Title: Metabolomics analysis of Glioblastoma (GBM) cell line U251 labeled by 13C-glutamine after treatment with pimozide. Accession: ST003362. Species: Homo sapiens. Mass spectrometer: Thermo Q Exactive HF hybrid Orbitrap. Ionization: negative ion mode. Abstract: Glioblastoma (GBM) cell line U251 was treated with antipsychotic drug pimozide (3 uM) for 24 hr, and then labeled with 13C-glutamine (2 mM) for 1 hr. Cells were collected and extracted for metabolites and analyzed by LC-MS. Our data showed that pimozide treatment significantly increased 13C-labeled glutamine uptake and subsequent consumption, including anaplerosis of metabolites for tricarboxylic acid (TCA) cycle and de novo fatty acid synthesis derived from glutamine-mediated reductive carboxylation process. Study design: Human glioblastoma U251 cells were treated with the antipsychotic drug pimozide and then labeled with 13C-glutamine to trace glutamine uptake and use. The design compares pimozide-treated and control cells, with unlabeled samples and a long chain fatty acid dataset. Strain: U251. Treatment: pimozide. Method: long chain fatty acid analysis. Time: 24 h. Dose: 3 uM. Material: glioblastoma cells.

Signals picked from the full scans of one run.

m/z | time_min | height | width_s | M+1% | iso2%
276.992 | 5.33 | 1.4e5 | 1 | - | -
333.019 | 5.33 | 1.1e5 | 7 | - | -
201.077 | 5.33 | 5.5e4 | 8 | - | -
235.002 | 5.34 | 6.2e4 | 7 | - | -
273.017 | 5.34 | 1.7e5 | 70 | - | -
534.224 | 5.34 | 6.5e4 | 1 | - | -
464.233 | 5.35 | 1.1e5 | 4 | - | -
537.238 | 5.35 | 2.0e5 | 2 | - | -
608.320 | 5.35 | 6.4e4 | 3 | - | -
339.010 | 5.36 | 1.1e5 | 3 | - | -
457.456 | 5.36 | 9.8e4 | 1 | - | -
317.006 | 5.37 | 6.4e4 | 4 | - | -
251.095 | 5.37 | 2.5e5 | 2 | - | -
319.040 | 5.37 | 6.5e4 | 1 | - | -
308.998 | 5.38 | 1.9e5 | 65 | - | -
307.001 | 5.39 | 5.8e4 | 3 | - | -
463.014 | 5.39 | 1.3e5 | 3 | - | -
283.001 | 5.39 | 6.6e4 | 7 | - | -
197.903 | 5.39 | 6.8e4 | 4 | - | -
241.145 | 5.40 | 6.5e4 | 18 | - | -
301.011 | 5.41 | 5.8e4 | 2 | - | -
257.103 | 5.41 | 5.8e4 | 7 | - | -
269.140 | 5.42 | 5.8e4 | 2 | - | -
478.196 | 5.42 | 1.7e5 | 4 | - | -
317.007 | 5.42 | 6.1e4 | 2 | - | -
196.026 | 5.43 | 6.4e4 | 12 | - | -
464.233 | 5.43 | 1.2e5 | 4 | - | -
233.967 | 5.43 | 7.0e4 | 26 | - | -
536.237 | 5.45 | 1.2e5 | 1 | - | -
336.994 | 5.45 | 5.6e4 | 2 | - | -
281.143 | 5.45 | 1.3e5 | 1 | - | -
285.135 | 5.45 | 3.0e5 | 16 | - | -
228.991 | 5.45 | 6.7e4 | 9 | - | -
331.021 | 5.45 | 6.1e4 | 1 | - | -
303.107 | 5.45 | 5.5e4 | 2 | - | -
279.126 | 5.46 | 9.9e4 | 2 | - | -
339.010 | 5.46 | 9.8e4 | 5 | - | -
317.006 | 5.47 | 6.2e4 | 2 | - | -
391.023 | 5.48 | 3.5e5 | 3 | - | -
390.029 | 5.48 | 1.7e5 | 3 | - | -
349.012 | 5.48 | 5.9e4 | 1 | - | -
212.655 | 5.48 | 1.4e5 | 3 | - | -
237.113 | 5.49 | 2.0e5 | 6 | - | -
329.177 | 5.49 | 1.8e5 | 5 | - | -
359.171 | 5.49 | 6.3e4 | 2 | - | -
320.997 | 5.50 | 6.4e4 | 2 | - | -
536.233 | 5.50 | 1.2e5 | 1 | - | -
371.017 | 5.51 | 5.9e4 | 1 | - | -
335.014 | 5.51 | 5.6e4 | 2 | - | -
463.014 | 5.51 | 1.1e5 | 6 | - | -
369.035 | 5.52 | 5.9e4 | 3 | - | -
215.165 | 5.52 | 1.5e5 | 6 | - | -
544.231 | 5.52 | 9.5e4 | 5 | - | -
492.206 | 5.53 | 8.3e4 | 5 | - | -
431.226 | 5.53 | 3.0e5 | 5 | 14 | -
459.209 | 5.54 | 2.9e5 | 30 | - | -
515.230 | 5.54 | 5.8e4 | 2 | - | -
187.134 | 5.54 | 3.7e5 | 7 | - | -
544.230 | 5.54 | 8.4e4 | 1 | - | -
331.020 | 5.54 | 5.6e4 | 2 | - | -
207.139 | 5.55 | 1.7e5 | 3 | - | -
301.011 | 5.55 | 1.1e5 | 7 | - | -
287.032 | 5.55 | 5.8e4 | 6 | - | -
251.129 | 5.55 | 3.2e5 | 4 | - | -
227.165 | 5.56 | 1.1e5 | 3 | - | -
268.984 | 5.57 | 5.8e4 | 6 | - | -
518.182 | 5.57 | 1.1e5 | 2 | - | -
257.139 | 5.57 | 8.9e4 | 5 | - | -
297.219 | 5.58 | 3.5e5 | 8 | 12 | -
536.236 | 5.58 | 1.3e5 | 3 | - | -
349.012 | 5.58 | 7.9e4 | 1 | - | -
212.658 | 5.59 | 1.1e5 | 1 | - | -
623.118 | 5.59 | 1.5e5 | 2 | - | -
215.129 | 5.60 | 8.6e4 | 3 | - | -
212.653 | 5.60 | 8.6e4 | 1 | - | -
198.906 | 5.60 | 5.5e4 | 2 | - | -
269.085 | 5.61 | 1.8e5 | 3 | - | -
457.457 | 5.61 | 8.0e4 | 2 | - | -
477.218 | 5.61 | 5.5e4 | 3 | - | -
223.020 | 5.63 | 1.0e5 | 2 | - | -
297.170 | 5.63 | 9.7e4 | 2 | - | -
463.014 | 5.63 | 8.4e4 | 1 | - | -
196.025 | 5.64 | 8.8e4 | 2 | - | -
257.103 | 5.64 | 8.3e4 | 5 | - | -
212.659 | 5.64 | 1.2e5 | 1 | - | -
207.139 | 5.64 | 9.0e4 | 2 | - | -
211.134 | 5.65 | 1.0e5 | 5 | - | -
269.139 | 5.65 | 1.7e5 | 8 | - | -
286.996 | 5.65 | 9.9e4 | 11 | - | -
237.150 | 5.65 | 8.4e4 | 2 | - | -
263.132 | 5.66 | 2.5e5 | 3 | - | -
301.166 | 5.66 | 1.4e5 | 3 | - | -
544.230 | 5.67 | 8.8e4 | 6 | - | -
271.002 | 5.67 | 7.1e4 | 10 | - | -
193.087 | 5.67 | 3.7e5 | 9 | 10 | -
187.098 | 5.68 | 1.1e5 | 1 | - | -
349.012 | 5.68 | 8.4e4 | 7 | - | -
335.014 | 5.68 | 8.4e4 | 8 | - | -
353.025 | 5.68 | 7.9e4 | 17 | - | -
225.150 | 5.69 | 3.4e5 | 6 | - | -
245.003 | 5.69 | 1.2e5 | 2 | - | -
299.187 | 5.69 | 2.3e5 | 9 | - | -
333.018 | 5.69 | 1.1e5 | 41 | - | -
329.161 | 5.69 | 1.7e5 | 3 | - | -
231.160 | 5.69 | 8.0e4 | 3 | - | -
212.657 | 5.69 | 1.3e5 | 1 | - | -
279.127 | 5.69 | 9.9e4 | 2 | - | -
295.154 | 5.69 | 9.9e4 | 3 | - | -
319.040 | 5.70 | 9.2e4 | 16 | - | -
281.143 | 5.70 | 1.1e5 | 2 | - | -
544.231 | 5.70 | 8.6e4 | 1 | - | -
243.160 | 5.70 | 2.7e5 | 7 | - | -
339.009 | 5.70 | 1.2e5 | 2 | - | -
207.008 | 5.70 | 9.7e4 | 1 | - | -
359.171 | 5.70 | 8.4e4 | 5 | - | -
217.003 | 5.71 | 1.3e5 | 4 | - | -
202.904 | 5.71 | 8.4e4 | 2 | - | -
405.019 | 5.71 | 8.3e4 | 5 | - | -
233.967 | 5.71 | 7.5e4 | 3 | - | -
337.030 | 5.72 | 1.4e5 | 47 | - | -
256.192 | 5.73 | 1.6e5 | 5 | - | -
365.027 | 5.73 | 7.5e4 | 1 | - | -
329.006 | 5.73 | 6.9e4 | 1 | - | -
241.108 | 5.74 | 8.1e4 | 2 | - | -
463.013 | 5.75 | 6.9e4 | 1 | - | -
299.014 | 5.75 | 8.3e4 | 2 | - | -
313.011 | 5.75 | 7.2e4 | 4 | - | -
212.653 | 5.75 | 7.1e4 | 1 | - | -
199.134 | 5.76 | 1.9e5 | 15 | - | -
209.155 | 5.76 | 1.7e5 | 8 | - | -
227.129 | 5.76 | 1.6e5 | 7 | - | -
319.002 | 5.77 | 1.0e5 | 97 | - | -
194.989 | 5.77 | 1.3e5 | 20 | - | -
212.655 | 5.78 | 1.1e5 | 2 | - | -
285.135 | 5.78 | 8.6e4 | 5 | - | -
359.256 | 5.79 | 1.1e5 | 5 | - | -
463.014 | 5.79 | 8.3e4 | 2 | - | -
255.027 | 5.79 | 8.6e4 | 2 | - | -
341.196 | 5.79 | 7.1e4 | 7 | - | -
355.021 | 5.79 | 2.1e5 | 54 | - | -
549.100 | 5.79 | 1.9e5 | 2 | - | -
520.223 | 5.79 | 1.6e5 | 16 | - | -
514.188 | 5.79 | 1.4e5 | 32 | - | -
312.154 | 5.79 | 9.6e4 | 3 | - | -
574.192 | 5.80 | 1.7e5 | 32 | - | -
373.033 | 5.80 | 1.1e5 | 2 | - | -
373.271 | 5.80 | 2.0e5 | 6 | - | -
315.028 | 5.81 | 5.9e4 | 5 | - | -
283.239 | 5.82 | 1.1e5 | 3 | - | -
315.007 | 5.82 | 8.0e4 | 7 | - | -
327.183 | 5.82 | 9.0e4 | 2 | - | -
284.268 | 5.82 | 7.3e4 | 2 | - | -
555.415 | 5.82 | 9.5e4 | 1 | - | -
237.150 | 5.83 | 6.8e4 | 8 | - | -
265.010 | 5.83 | 7.2e4 | 6 | - | -
233.113 | 5.84 | 2.4e5 | 35 | - | -
326.246 | 5.84 | 1.6e5 | 5 | - | -
397.232 | 5.84 | 1.1e5 | 4 | - | -
371.017 | 5.84 | 7.3e4 | 2 | - | -
239.093 | 5.84 | 7.3e4 | 2 | - | -
341.004 | 5.84 | 2.3e5 | 63 | - | -
558.217 | 5.84 | 1.6e5 | 25 | - | -
369.035 | 5.84 | 1.4e5 | 4 | - | -
513.196 | 5.84 | 1.3e5 | 30 | - | -
243.160 | 5.84 | 1.1e5 | 7 | - | -
180.991 | 5.84 | 8.8e4 | 2 | - | -
215.093 | 5.84 | 1.2e5 | 31 | - | -
212.658 | 5.84 | 8.9e4 | 2 | - | -
323.014 | 5.85 | 2.0e5 | 68 | - | -
319.215 | 5.85 | 8.1e4 | 4 | - | -
385.050 | 5.86 | 6.9e4 | 2 | - | -
351.009 | 5.86 | 1.3e5 | 47 | - | -
233.004 | 5.87 | 6.4e4 | 1 | - | -
283.155 | 5.88 | 8.9e4 | 4 | - | -
212.660 | 5.88 | 7.9e4 | 3 | - | -
415.022 | 5.88 | 6.3e4 | 3 | - | -
223.134 | 5.88 | 2.6e5 | 13 | 10 | -
383.015 | 5.88 | 1.1e5 | 29 | - | -
463.015 | 5.88 | 7.9e4 | 3 | - | -
336.993 | 5.88 | 7.5e4 | 7 | - | -
483.225 | 5.88 | 9.8e4 | 2 | - | -
359.171 | 5.89 | 7.2e4 | 6 | - | -
331.021 | 5.89 | 7.0e4 | 4 | - | -
239.129 | 5.90 | 9.0e4 | 2 | - | -
365.026 | 5.90 | 7.3e4 | 3 | - | -
180.974 | 5.90 | 6.7e4 | 2 | - | -
284.998 | 5.90 | 9.8e4 | 182 | - | -
224.997 | 5.90 | 8.4e4 | 5 | - | -
260.998 | 5.90 | 7.6e4 | 2 | - | -
271.192 | 5.90 | 7.5e4 | 3 | - | -
538.244 | 5.91 | 1.1e5 | 4 | - | -
262.994 | 5.91 | 1.0e5 | 43 | - | -
544.202 | 5.91 | 6.4e4 | 1 | - | -
345.154 | 5.92 | 7.0e4 | 8 | - | -
315.182 | 5.92 | 7.6e4 | 4 | - | -
247.001 | 5.92 | 1.3e5 | 216 | - | -
329.162 | 5.92 | 6.2e4 | 4 | - | -
283.002 | 5.93 | 9.8e4 | 155 | - | -
273.134 | 5.93 | 7.4e4 | 5 | - | -
278.974 | 5.93 | 6.0e4 | 2 | - | -
